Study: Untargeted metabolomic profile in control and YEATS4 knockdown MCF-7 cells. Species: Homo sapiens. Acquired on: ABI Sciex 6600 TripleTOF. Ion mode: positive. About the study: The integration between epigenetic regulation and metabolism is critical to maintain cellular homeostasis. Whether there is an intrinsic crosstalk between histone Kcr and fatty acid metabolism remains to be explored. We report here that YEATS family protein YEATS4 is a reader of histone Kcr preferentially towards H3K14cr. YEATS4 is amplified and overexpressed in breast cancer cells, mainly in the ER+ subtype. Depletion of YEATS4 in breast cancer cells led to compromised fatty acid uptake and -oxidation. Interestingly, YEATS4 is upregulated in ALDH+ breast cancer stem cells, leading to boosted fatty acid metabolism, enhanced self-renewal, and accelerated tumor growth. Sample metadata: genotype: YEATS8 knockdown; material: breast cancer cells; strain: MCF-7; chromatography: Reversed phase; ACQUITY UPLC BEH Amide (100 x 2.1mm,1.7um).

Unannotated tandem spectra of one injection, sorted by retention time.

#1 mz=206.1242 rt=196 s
# m/z	I(rel)
61.015	57
64.928	114
75.031	57
82.998	1000
85.017	57
86.014	57
94.042	57
99.930	57
101.013	229
103.036	57
105.961	114
106.969	171
111.006	314
118.062	57
124.027	531
132.044	57
133.078	49
133.958	57
134.101	114
135.032	49
135.920	57
136.065	49
137.862	49
139.015	49
141.187	49
142.037	49
143.059	49
146.102	49
147.109	57
149.100	49
150.066	114
157.878	49
160.074	57
161.062	57
188.828	57
206.128	171

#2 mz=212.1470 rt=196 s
# m/z	I(rel)
45.032	1000
57.049	1000
69.976	500
73.050	500
89.057	500
97.044	500
98.074	1000
98.981	500
101.010	500
111.083	500
119.065	1000
121.079	500
124.026	1000
138.095	1000
144.098	428
150.809	428
151.092	428
153.881	428
154.178	500
155.882	428
159.830	428
160.866	428
165.899	428
166.033	428
166.169	500
166.941	428
167.199	428
167.860	428
168.025	428
169.192	428
170.063	428
171.089	428
176.153	428
177.059	428
195.093	500
206.122	500

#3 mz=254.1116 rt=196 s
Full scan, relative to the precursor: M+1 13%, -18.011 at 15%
# m/z	I(rel)
91.061	72
95.052	26
98.978	26
107.050	26
119.054	171
121.068	26
123.046	94
136.079	1000
147.050	39
165.060	39

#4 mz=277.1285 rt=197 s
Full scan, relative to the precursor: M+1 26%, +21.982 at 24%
# m/z	I(rel)
76.041	294
80.006	147
84.050	147
86.993	74
88.005	74
91.054	74
94.956	74
95.084	74
98.978	368
102.945	74
103.058	74
112.078	74
119.051	74
120.082	1000
122.148	74
123.045	147
136.079	221
149.028	74
157.049	221
166.087	294
184.149	63
185.052	74
186.095	74
187.059	63
190.976	63
192.172	63
194.903	63
195.860	63
196.131	74
202.970	63
203.187	63
214.111	74
216.917	74
221.160	74
231.122	74
247.729	147

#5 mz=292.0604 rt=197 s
# m/z	I(rel)
69.953	500
71.064	500
98.978	1000
127.896	500
128.840	500
130.890	500
136.065	1000
147.074	500
149.097	500
153.867	500
174.035	500
184.947	500
192.913	428
194.115	428
194.866	428
195.031	428
196.953	428
199.980	428
204.045	500
206.019	500
206.903	500
208.889	428
210.970	428
212.971	428
213.080	428
215.264	428
216.040	428
217.099	500
220.037	500
223.982	1000
227.114	500
242.978	500
249.005	500
252.023	500
258.282	500
271.335	500

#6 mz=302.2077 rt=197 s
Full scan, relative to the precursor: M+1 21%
# m/z	I(rel)
85.028	400
86.098	400
98.977	1000
102.097	200
102.972	400
112.041	200
132.172	200
136.065	400
137.068	200
145.061	200
154.945	200
162.078	1000
185.004	200
196.951	171
201.208	171
202.112	1000
203.229	171
204.837	171
206.837	171
214.780	171
215.021	171
216.973	171
218.994	171
220.054	200
220.849	171
222.181	171
223.984	171
224.237	171
226.044	171
227.235	171
228.132	171
241.991	400
245.214	200
258.060	200
260.983	600
267.204	200

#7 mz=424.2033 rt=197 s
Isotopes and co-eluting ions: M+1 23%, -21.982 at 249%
# m/z	I(rel)
48.957	142
52.066	142
54.029	166
54.985	142
55.951	142
59.064	166
78.019	166
147.087	166
150.027	166
165.035	166
179.088	166
194.143	166
214.051	166
241.002	166
260.965	166
265.990	332
276.064	166
281.137	332
309.139	166
321.184	142
321.398	142
323.239	142
323.730	142
325.066	142
325.933	166
326.266	142
327.147	664
329.238	142
331.718	142
331.869	166
337.843	166
340.961	166
348.003	166
371.245	166
386.838	166
424.202	1000

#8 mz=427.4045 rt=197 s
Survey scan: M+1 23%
# m/z	I(rel)
63.058	500
153.118	500
168.812	500
182.042	500
202.108	500
218.109	500
239.056	500
265.086	428
266.045	428
268.923	428
272.236	428
274.266	428
274.974	428
276.933	428
277.141	428
279.143	428
279.331	428
279.791	428
284.977	428
291.820	500
300.858	500
307.739	428
315.210	428
317.384	428
318.396	428
319.011	428
320.044	428
322.664	428
324.334	500
327.137	500
338.906	500
351.343	500
373.306	500
410.379	1000
424.202	500
427.400	500

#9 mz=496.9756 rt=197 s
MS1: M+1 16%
# m/z	I(rel)
78.929	163
126.072	163
147.937	163
180.985	326
184.067	163
256.969	1000
304.979	163
312.921	163
314.165	163
324.345	163
338.971	814
339.084	140
342.806	140
345.865	140
346.215	140
346.879	163
347.919	140
348.145	140
352.934	163
354.887	163
370.850	163
388.922	163
394.937	140
395.046	140
395.831	140
396.925	140
399.966	140
400.908	140
408.028	163
410.367	163
411.938	163
414.958	651
427.214	163
430.786	163
442.946	163
479.375	326

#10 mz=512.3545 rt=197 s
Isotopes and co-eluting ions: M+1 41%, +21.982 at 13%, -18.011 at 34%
# m/z	I(rel)
62.897	500
99.960	500
104.110	1000
108.127	500
125.098	500
181.977	500
184.078	1000
197.952	500
205.827	500
256.976	500
258.121	500
258.982	500
274.967	500
311.265	500
329.891	500
333.056	500
338.971	500
356.940	500
390.031	429
392.976	429
394.401	429
394.822	429
394.945	429
397.172	429
397.953	429
399.247	429
404.495	500
404.668	500
414.947	500
440.212	500
451.297	500
452.157	500
457.480	500
493.278	500
494.353	500
500.766	500

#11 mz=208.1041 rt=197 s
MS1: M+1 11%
# m/z	I(rel)
59.052	364
68.075	182
84.997	182
86.062	364
91.057	182
103.010	364
106.967	182
111.861	182
113.005	182
123.071	182
132.932	182
138.006	156
138.117	156
139.113	156
141.064	156
142.070	182
144.039	156
146.102	156
147.080	156
148.117	156
149.160	156
150.845	156
151.099	182
152.103	156
155.893	156
160.168	156
160.885	156
163.831	156
165.073	182
167.007	156
167.872	156
172.100	182
175.838	156
178.130	156
192.152	364
193.153	1000

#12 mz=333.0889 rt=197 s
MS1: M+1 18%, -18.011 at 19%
# m/z	I(rel)
59.063	200
84.995	200
98.890	200
156.194	200
165.120	200
168.115	200
174.028	1000
178.084	200
192.041	400
192.148	200
193.155	200
196.098	200
199.198	200
204.021	200
208.177	600
213.121	200
214.963	400
220.014	200
222.053	200
228.912	200
230.136	200
230.900	171
235.074	171
246.194	200
248.070	200
249.080	171
249.273	171
249.995	171
251.002	171
252.865	200
253.088	171
253.883	171
254.943	171
259.057	200
291.054	200
326.126	200

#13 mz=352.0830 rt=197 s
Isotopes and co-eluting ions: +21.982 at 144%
# m/z	I(rel)
40.989	1000
46.068	857
47.926	857
59.064	1000
101.059	1000
102.074	1000
109.005	1000
148.963	1000
149.092	1000
157.127	1000
160.896	1000
167.987	1000
169.084	1000
169.847	1000
174.020	1000
192.899	1000
197.922	1000
202.210	1000
204.043	1000
213.008	1000
225.096	1000
230.051	1000
248.094	1000
251.140	1000
254.022	1000
254.927	1000
263.258	857
264.731	857
264.990	857
265.773	857
265.926	857
266.984	1000
273.978	1000
285.927	1000
289.115	1000
326.784	1000

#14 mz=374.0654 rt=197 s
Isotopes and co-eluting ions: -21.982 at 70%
# m/z	I(rel)
46.066	541
60.065	180
70.062	180
101.939	180
107.050	361
111.039	180
129.056	180
139.114	180
147.980	180
152.821	180
174.026	541
192.033	1000
200.040	361
204.055	361
206.011	180
208.057	180
214.961	180
215.962	361
216.849	180
220.037	180
228.882	180
230.057	361
235.124	180
237.180	180
248.056	180
270.932	155
271.258	155
273.896	180
302.044	361
303.068	180
314.053	180
322.974	180
327.300	180
348.683	180
362.318	180
368.702	180

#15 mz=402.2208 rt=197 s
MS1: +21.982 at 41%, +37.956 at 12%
# m/z	I(rel)
77.889	110
82.908	110
86.100	792
98.059	110
104.060	220
116.072	1000
146.068	110
147.074	110
155.120	110
174.065	220
176.911	110
183.867	110
229.165	220
235.958	110
249.033	110
250.270	110
256.973	110
268.264	94
272.315	94
272.862	94
273.057	94
274.094	94
274.229	94
275.116	94
275.739	94
276.010	94
281.703	94
282.008	220
304.099	94
309.893	94
311.347	110
322.944	110
333.097	110
343.102	110
345.969	110
346.293	110

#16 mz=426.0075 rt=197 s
# m/z	I(rel)
86.096	1000
122.984	1000
136.061	1000
142.094	1000
174.065	1000
176.977	1000
194.133	1000
223.011	1000
224.915	1000
242.998	1000
256.978	1000
260.954	1000
283.960	857
284.228	857
285.231	1000
286.003	857
287.164	857
287.800	857
291.280	857
292.125	857
293.033	857
307.313	857
315.989	857
317.883	857
318.725	857
322.144	857
323.088	857
323.245	857
324.924	857
328.871	857
329.148	857
329.327	857
329.804	857
340.997	1000
365.903	1000
416.873	1000

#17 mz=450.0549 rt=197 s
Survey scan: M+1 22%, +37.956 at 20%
# m/z	I(rel)
131.090	333
139.840	333
152.025	333
164.945	333
173.026	333
185.975	333
189.897	333
206.130	333
210.956	333
222.277	333
245.145	333
256.302	333
256.978	333
258.797	333
260.203	667
261.951	333
263.140	333
268.018	333
269.964	333
281.977	333
290.333	333
297.840	333
302.029	333
306.988	333
318.005	1000
318.976	333
322.989	333
330.900	667
332.023	333
347.704	333
348.906	333
349.158	333
350.146	333
357.009	333
360.957	333
378.032	667

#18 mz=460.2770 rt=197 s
# m/z	I(rel)
59.062	1000
158.996	153
166.084	153
175.963	153
176.990	153
180.186	153
184.080	153
186.915	153
187.080	153
199.154	153
201.031	153
204.929	153
218.071	153
222.747	153
229.260	153
236.968	153
239.747	153
242.773	153
256.976	307
260.960	460
289.147	153
290.328	307
290.688	153
292.173	153
296.133	153
305.802	153
308.733	153
309.284	153
313.244	153
314.220	153
315.956	153
333.728	153
335.806	153
337.342	153
338.963	153
435.380	307

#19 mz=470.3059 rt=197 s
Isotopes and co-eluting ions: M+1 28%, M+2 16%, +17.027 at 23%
# m/z	I(rel)
141.925	500
144.037	500
152.065	500
169.903	500
180.987	1000
189.940	500
196.058	500
204.137	1000
206.861	500
210.244	500
210.787	500
217.868	500
220.243	500
245.187	500
247.298	500
250.737	500
260.965	500
263.913	500
267.227	500
272.169	500
281.020	500
284.214	500
285.960	500
289.120	500
289.684	500
290.062	500
292.362	500
294.884	500
296.951	500
298.359	500
300.188	500
304.825	1000
308.874	500
315.879	500
398.472	500
414.846	1000

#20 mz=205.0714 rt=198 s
# m/z	I(rel)
58.997	600
63.935	200
75.030	200
85.016	1000
87.029	200
102.041	600
108.937	200
116.022	200
129.843	171
130.059	171
131.064	200
131.894	171
132.044	200
133.081	171
133.892	171
134.106	200
136.066	171
137.872	171
140.081	171
141.050	200
143.052	171
146.191	171
149.027	171
150.952	171
151.971	171
152.183	171
153.032	171
154.812	171
156.066	200
156.824	171
159.062	1000
161.089	200
162.129	200
164.999	200
171.792	171
175.215	171

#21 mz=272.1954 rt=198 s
# m/z	I(rel)
71.090	20
73.030	20
75.026	60
85.030	191
95.013	20
96.971	20
98.980	40
102.037	20
111.082	20
117.084	20
119.037	40
129.089	20
136.065	1000
144.103	40
144.970	20
147.960	20
154.092	20
165.984	20
168.009	60
171.045	20
178.961	20
180.173	20
183.143	20
189.114	20
197.125	40
198.879	20
208.849	20
213.788	20
216.944	20
256.996	20
265.301	20
266.812	20

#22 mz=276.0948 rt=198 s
# m/z	I(rel)
57.071	500
81.075	500
84.025	500
85.012	500
85.865	500
86.006	1000
98.978	1000
109.102	500
120.073	500
130.939	500
132.013	1000
134.067	500
136.073	500
148.114	500
154.122	500
168.006	500
175.003	500
175.131	500
183.083	500
184.065	428
185.986	428
186.211	428
187.136	428
188.153	428
189.222	428
190.958	428
191.960	428
192.100	428
192.987	428
193.884	428
200.808	500
213.101	500
215.112	500
216.979	1000
234.187	500
259.118	1000

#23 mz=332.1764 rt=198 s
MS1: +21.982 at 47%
# m/z	I(rel)
46.039	286
60.045	667
65.958	333
76.010	333
85.029	667
86.104	667
91.055	333
98.985	333
109.099	333
124.112	333
137.096	667
140.036	333
149.030	333
153.122	333
154.127	667
154.908	333
169.076	667
173.132	1000
177.070	333
179.139	333
189.031	333
195.082	333
201.128	333
207.037	333
211.240	333
212.127	333
214.951	333
229.161	667
230.125	333
231.182	333
232.922	333
242.112	333
272.911	333
297.120	333
313.759	333
314.021	333

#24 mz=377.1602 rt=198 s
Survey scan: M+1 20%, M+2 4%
# m/z	I(rel)
42.043	36
45.036	36
57.038	72
69.034	107
71.014	36
75.044	72
81.036	72
99.046	72
115.078	36
127.081	36
150.054	36
159.848	36
172.092	72
175.986	36
177.080	36
184.048	36
196.947	72
198.079	107
200.083	36
201.047	36
212.115	36
214.968	36
224.917	36
243.095	1000
254.069	36
255.729	36
256.978	179
257.088	36
269.089	36
274.956	72
287.095	36
295.207	36
297.108	36
308.897	36
359.142	107
377.161	739

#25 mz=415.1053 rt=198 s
# m/z	I(rel)
54.961	46
98.977	92
110.073	46
117.055	46
122.066	46
144.054	46
145.056	46
148.072	46
157.118	46
178.040	46
179.998	46
192.831	46
208.250	46
214.963	46
243.097	92
256.177	92
256.976	1000
259.080	46
264.843	46
265.127	46
272.101	46
273.027	46
274.998	46
280.106	46
283.135	137
286.055	92
288.858	46
292.766	46
312.956	46
325.066	183
344.677	46
354.710	46
355.060	46
359.150	46
374.423	46
377.164	92

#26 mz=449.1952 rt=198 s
# m/z	I(rel)
56.928	500
63.998	428
75.909	500
86.071	500
98.974	500
131.048	500
136.081	500
195.005	500
203.056	500
239.080	500
256.973	1000
261.999	500
264.759	500
272.967	500
321.980	428
324.198	428
324.317	428
324.927	428
325.059	428
326.266	428
326.883	428
328.005	428
329.804	428
331.767	500
332.351	428
333.189	428
336.396	428
336.963	428
344.064	500
347.134	500
366.982	500
371.335	500
400.335	500
415.190	1000
415.310	500
421.177	500

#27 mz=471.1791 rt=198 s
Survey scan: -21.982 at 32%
# m/z	I(rel)
55.916	101
122.162	101
137.834	101
154.104	101
161.208	101
170.890	101
250.166	101
250.729	101
251.834	101
256.958	101
258.051	101
269.207	101
269.700	101
269.959	101
290.970	101
298.928	101
306.341	101
307.131	101
312.976	101
341.028	87
342.033	87
343.087	87
347.878	87
348.077	87
348.712	87
349.689	87
350.143	87
350.906	87
351.744	87
354.210	87
355.200	87
355.378	87
356.404	87
357.875	87
369.398	101
471.180	1000

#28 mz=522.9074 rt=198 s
# m/z	I(rel)
50.035	500
136.158	500
139.956	500
201.907	500
208.138	500
264.060	500
267.912	500
280.292	500
289.135	500
297.254	500
324.028	500
324.312	1000
344.124	428
344.992	500
346.997	500
359.048	500
359.158	500
363.137	500
381.148	500
381.977	500
387.311	500
400.939	500
401.849	500
404.018	428
404.391	428
405.047	428
405.712	428
405.910	428
407.216	428
431.159	500
434.923	500
471.171	500
478.908	500
484.457	500
498.404	500
499.465	500

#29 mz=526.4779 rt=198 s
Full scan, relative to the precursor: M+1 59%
# m/z	I(rel)
150.942	500
155.139	500
195.231	500
275.305	500
327.198	500
355.878	428
357.338	428
363.997	500
379.964	428
383.410	428
384.963	428
386.100	428
386.835	428
387.900	428
389.205	428
389.967	428
391.329	428
393.787	428
394.803	428
395.144	428
395.348	428
396.072	428
396.962	428
398.024	428
398.677	428
399.944	428
400.290	428
414.921	500
426.944	500
436.933	500
444.925	500
454.000	1000
468.700	500
477.135	500
485.063	500
511.278	500

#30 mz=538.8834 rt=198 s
# m/z	I(rel)
120.059	500
147.065	500
149.073	500
150.042	500
151.196	500
159.023	500
173.791	500
183.834	500
215.062	500
221.089	500
223.072	500
281.064	1000
282.067	1000
282.282	500
283.071	1000
284.046	500
296.721	500
304.096	500
323.002	500
327.267	500
328.983	500
331.396	500
392.041	500
395.102	500
395.982	500
396.928	500
414.964	500
415.975	1000
418.056	1000
418.875	500
419.068	500
422.897	500
463.463	500
465.432	500
468.877	500
498.062	1000

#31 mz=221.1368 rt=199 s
# m/z	I(rel)
56.049	289
59.052	144
62.983	289
74.927	289
78.919	144
95.010	144
98.978	1000
103.058	289
107.033	144
137.088	144
148.078	144
154.936	124
156.035	124
156.856	124
157.035	124
158.080	124
160.056	124
164.056	124
172.188	124
174.934	124
175.131	144
176.056	144
177.074	124
177.937	124
178.142	124
179.036	124
182.995	124
184.076	144
187.030	124
187.904	144
192.807	124
197.816	124
199.768	124
201.190	124
201.805	124
203.247	124

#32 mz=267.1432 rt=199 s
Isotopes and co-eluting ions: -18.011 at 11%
# m/z	I(rel)
43.044	29
59.886	29
61.011	29
83.032	29
95.068	29
98.988	29
103.058	86
118.069	29
120.084	1000
128.058	29
130.048	29
136.061	114
137.067	114
138.031	29
138.178	29
140.885	29
148.078	29
150.071	29
151.060	29
157.083	29
169.000	25
174.058	25
176.109	29
177.026	29
178.072	25
179.081	25
180.105	25
182.021	25
184.840	29
185.069	25
201.162	29
208.149	29
232.875	29
237.188	29
239.786	29
246.185	29

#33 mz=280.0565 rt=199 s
# m/z	I(rel)
50.943	43
57.071	129
58.073	86
66.962	43
78.069	43
87.048	43
97.107	43
97.995	86
98.978	43
101.063	86
106.963	43
112.986	86
114.094	43
120.081	43
122.033	43
136.009	43
137.045	43
138.026	86
139.018	43
149.027	1000
150.032	597
154.061	43
157.122	43
197.069	43
198.053	86
201.059	129
202.058	129
204.087	43
205.789	43
220.146	43
220.930	43
221.811	43
234.198	43
260.861	43
262.193	172
266.291	43

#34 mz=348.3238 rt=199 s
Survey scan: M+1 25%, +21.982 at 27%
# m/z	I(rel)
64.933	250
80.007	250
85.937	250
98.985	1000
111.045	250
121.866	250
139.010	250
145.168	250
149.020	500
150.028	500
157.894	250
176.116	250
186.143	250
190.927	250
198.049	250
214.957	500
216.160	214
219.156	214
219.764	214
221.235	214
221.930	214
222.871	214
223.030	214
230.200	214
233.899	214
235.946	214
246.856	250
262.156	250
274.159	250
282.286	250
283.033	250
286.212	250
291.114	250
311.344	250
312.290	250
336.919	250

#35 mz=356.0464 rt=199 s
# m/z	I(rel)
52.978	54
54.929	54
73.044	63
81.099	63
98.980	125
130.035	63
143.111	63
155.067	63
161.098	63
166.084	63
190.046	63
193.052	63
198.960	125
210.960	63
214.965	63
221.031	63
243.241	63
252.968	63
256.973	1000
263.772	63
266.309	54
271.071	54
271.738	54
271.930	54
272.923	54
273.104	54
273.980	54
274.283	54
274.970	63
287.905	63
296.048	63
296.956	125
314.963	125
338.027	63
342.860	63
343.931	63

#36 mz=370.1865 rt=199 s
# m/z	I(rel)
59.065	1000
66.024	1000
125.950	1000
189.982	1000
195.137	1000
206.073	1000
227.102	1000
227.937	1000
239.180	857
240.278	857
245.179	857
246.936	857
247.181	857
247.902	857
249.111	857
250.820	857
251.263	857
251.956	1000
253.764	857
254.145	1000
255.956	857
256.737	1000
256.978	1000
267.023	857
267.901	857
268.870	857
269.172	857
269.883	857
270.299	857
270.946	857
274.790	857
274.974	1000
275.991	857
287.932	1000
358.654	1000
361.262	1000

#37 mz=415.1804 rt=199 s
# m/z	I(rel)
52.041	78
58.959	67
69.932	78
73.028	78
98.981	78
122.072	233
123.082	78
130.837	78
139.099	78
144.056	156
147.094	78
154.050	78
167.090	78
198.984	78
214.959	78
238.105	78
256.971	1000
258.056	78
263.284	78
265.127	233
274.998	78
279.112	78
279.993	78
281.050	78
283.142	389
286.051	233
299.066	78
312.938	156
316.814	67
318.758	67
319.915	67
325.059	926
332.923	78
385.090	156
401.466	78
404.086	78

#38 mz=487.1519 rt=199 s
# m/z	I(rel)
107.049	1000
128.151	500
146.963	500
151.061	500
156.070	500
162.014	500
162.191	500
168.066	500
185.942	500
195.113	500
197.034	500
201.250	500
217.021	500
230.136	500
237.039	500
256.976	1000
276.870	500
277.764	500
279.218	500
283.137	500
286.044	500
287.724	500
316.864	1000
323.012	500
325.066	500
339.960	500
343.248	500
347.081	500
352.411	500
356.812	500
362.733	500
367.122	500
389.030	500
390.889	500
392.895	500
398.851	500

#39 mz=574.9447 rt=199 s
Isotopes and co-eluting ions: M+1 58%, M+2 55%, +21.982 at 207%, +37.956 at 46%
# m/z	I(rel)
119.908	250
132.007	250
139.045	250
145.007	250
148.139	250
171.157	250
233.103	250
257.963	250
265.317	250
266.268	250
274.096	250
281.156	250
304.131	250
307.057	250
309.361	250
328.101	250
338.784	250
416.084	250
427.778	250
428.930	250
434.991	250
436.951	250
438.309	250
440.734	250
445.963	250
448.781	250
454.944	250
470.945	1000
472.319	250
472.554	250
472.887	250
481.677	250
484.036	250
485.042	250
488.937	500
512.881	500

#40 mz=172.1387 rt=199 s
# m/z	I(rel)
43.019	428
47.914	428
55.057	500
56.071	428
57.039	428
58.067	428
59.078	428
60.086	1000
61.012	428
61.991	428
62.941	428
65.065	428
66.970	428
69.052	500
70.032	500
95.936	500
102.061	500
112.118	428
115.076	428
116.991	428
118.067	500
120.844	428
121.048	500
123.990	428
125.853	428
126.023	428
127.888	428
128.054	428
136.025	428
138.075	428
141.908	428
142.009	428
142.128	428
145.088	500
155.073	1000
172.142	1000
